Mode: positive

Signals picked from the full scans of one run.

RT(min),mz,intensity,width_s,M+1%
0.70,146.170,2.2e2,5,8
0.71,200.978,2.2e2,3,-
0.72,223.995,3.2e2,3,-
0.72,111.015,2.6e2,4,-
0.72,112.012,2.5e2,4,7
0.72,198.947,2.1e2,4,24
0.74,114.106,3.4e2,3,-
0.74,131.133,3.0e2,7,-
0.75,116.074,2.7e2,2,-
0.77,209.017,2.8e2,3,-
0.77,628.819,2.2e2,2,-
0.78,542.734,1.2e3,3,9
0.78,710.657,2.4e2,3,-
0.78,794.620,2.4e2,3,-
0.79,290.852,2.9e3,4,5
0.79,206.887,1.7e3,3,-
0.79,458.773,8.8e2,3,-
0.79,716.616,8.6e2,3,-
0.79,632.655,8.4e2,3,-
0.79,718.616,6.3e2,2,-
0.79,800.574,5.6e2,3,-
0.79,806.541,4.7e2,2,-
0.79,802.577,4.6e2,3,-
0.79,460.774,4.3e2,3,-
0.79,884.538,4.3e2,2,-
0.79,722.584,4.2e2,2,-
0.79,968.498,3.5e2,2,-
0.79,1052.459,2.9e2,2,-
0.79,122.927,1.0e3,4,-
0.79,208.892,6.3e2,4,-
0.79,548.699,5.7e2,3,-
0.79,124.928,2.3e2,4,-
0.80,418.738,3.0e2,2,-
0.81,208.978,1.1e3,3,-
0.81,418.959,3.0e2,2,-
0.81,334.998,2.6e2,2,-
0.81,210.980,2.2e2,2,-
0.82,213.082,5.6e2,2,-
0.82,224.994,3.3e2,2,-
0.83,185.038,1.2e3,2,-
0.83,323.947,5.2e2,2,-
0.84,139.921,2.7e2,2,-
0.85,147.079,6.0e2,3,-
0.85,258.117,2.5e2,3,-
0.85,104.104,6.9e2,4,-
0.86,148.065,4.2e2,3,-
0.89,455.118,3.8e2,3,20
0.90,353.089,2.1e2,3,-
0.91,517.016,3.0e2,4,-
0.92,458.190,7.5e2,2,-
0.92,382.085,7.5e2,4,-
0.92,116.388,4.9e2,2,-
0.92,175.123,2.4e2,8,-
0.93,543.134,5.4e2,3,20
0.93,383.086,5.4e2,3,-
0.93,723.196,4.5e2,2,26
0.93,117.077,2.5e2,3,-
0.93,148.068,2.2e2,4,-
0.93,783.221,2.2e2,2,-
0.94,244.098,6.1e2,4,14
0.94,664.118,4.4e2,3,30
0.94,130.054,3.0e2,7,-
0.95,263.022,5.5e2,8,11
1.00,435.958,3.5e2,7,-
1.03,318.047,4.3e2,18,17
1.31,130.089,3.5e2,4,-
1.45,310.096,3.0e2,8,-
1.45,308.087,2.0e3,9,-
1.46,309.102,5.5e2,8,-
1.46,179.054,3.1e2,7,9
1.46,974.208,2.5e2,5,38
1.53,334.011,2.1e2,38,-
1.60,280.092,5.4e2,8,15
1.61,318.047,3.4e2,11,15
1.61,639.124,2.6e2,6,26
1.62,118.035,8.5e2,9,8
1.66,333.003,3.0e2,15,-
1.83,332.140,4.1e2,3,16
1.88,307.083,5.4e2,4,32
1.88,613.160,2.4e2,4,23
1.96,132.106,2.5e2,3,13
2.00,121.068,2.9e2,3,10
2.03,147.050,4.7e2,4,-
2.05,132.105,3.0e2,3,-
2.29,538.130,1.1e3,3,23
2.38,209.050,3.4e2,3,-
2.38,180.071,2.0e2,3,-
2.41,210.079,7.9e2,2,-
2.41,164.075,2.9e2,3,17
2.56,120.083,5.2e2,3,15
2.57,166.089,5.2e2,3,-
2.73,125.027,2.2e2,3,8
2.90,192.148,2.5e2,3,-
3.08,158.967,2.8e2,87,-
3.21,188.076,3.4e2,4,18
3.21,191.038,2.4e2,3,-
3.32,502.991,3.6e2,4,26
3.32,498.170,2.9e2,3,-
3.33,207.061,1.2e3,3,-
3.33,369.115,9.6e2,3,22
